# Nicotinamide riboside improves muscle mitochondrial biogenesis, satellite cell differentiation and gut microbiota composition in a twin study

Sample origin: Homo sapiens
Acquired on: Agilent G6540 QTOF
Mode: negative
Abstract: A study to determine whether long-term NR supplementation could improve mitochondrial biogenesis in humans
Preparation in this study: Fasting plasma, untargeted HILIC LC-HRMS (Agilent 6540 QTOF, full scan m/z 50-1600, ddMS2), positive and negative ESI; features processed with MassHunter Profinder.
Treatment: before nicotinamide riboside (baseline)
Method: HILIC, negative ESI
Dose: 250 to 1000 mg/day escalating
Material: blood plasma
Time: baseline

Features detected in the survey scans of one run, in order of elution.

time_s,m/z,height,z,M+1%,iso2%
184,364.994,1.4e3,-,-,-
184,180.974,1.4e3,-,-,-
184,310.992,1.2e3,-,-,-
185,664.998,1.7e3,-,-,-
186,634.996,1.8e3,-,-,-
186,538.995,1.8e3,-,-,-
186,280.986,1.6e3,-,-,-
186,258.997,1.6e3,-,-,-
186,288.995,1.4e3,-,-,-
186,378.992,1.4e3,-,-,-
186,903.003,1.4e3,-,-,-
186,921.003,1.2e3,-,-,-
186,932.996,1.0e3,-,-,-
186,524.993,1.8e3,-,-,-
186,526.993,1.5e3,-,-,-
186,462.989,1.5e3,-,-,-
186,577.002,1.4e3,-,-,-
187,343.046,1.7e3,-,-,-
187,247.000,1.2e3,-,-,-
187,328.991,1.3e3,-,-,-
187,1003.006,1.1e3,-,-,-
188,296.996,1.7e3,-,-,-
188,652.995,1.7e3,-,-,-
188,925.005,1.3e3,-,-,-
188,843.013,1.3e3,-,-,-
188,286.990,1.3e3,-,-,-
188,266.990,1.2e3,-,-,-
188,236.998,1.2e3,-,-,-
189,306.995,1.7e3,-,-,-
189,606.998,1.6e3,-,-,-
189,380.990,1.3e3,-,-,-
189,804.998,1.3e3,-,-,-
189,943.001,1.1e3,-,-,-
189,772.994,1.1e3,-,-,-
189,670.998,1.6e3,-,-,-
189,853.003,1.3e3,-,-,-
189,304.986,1.3e3,-,-,-
189,833.005,1.2e3,-,-,-
189,887.002,1.2e3,-,-,-
189,927.004,1.1e3,-,-,-
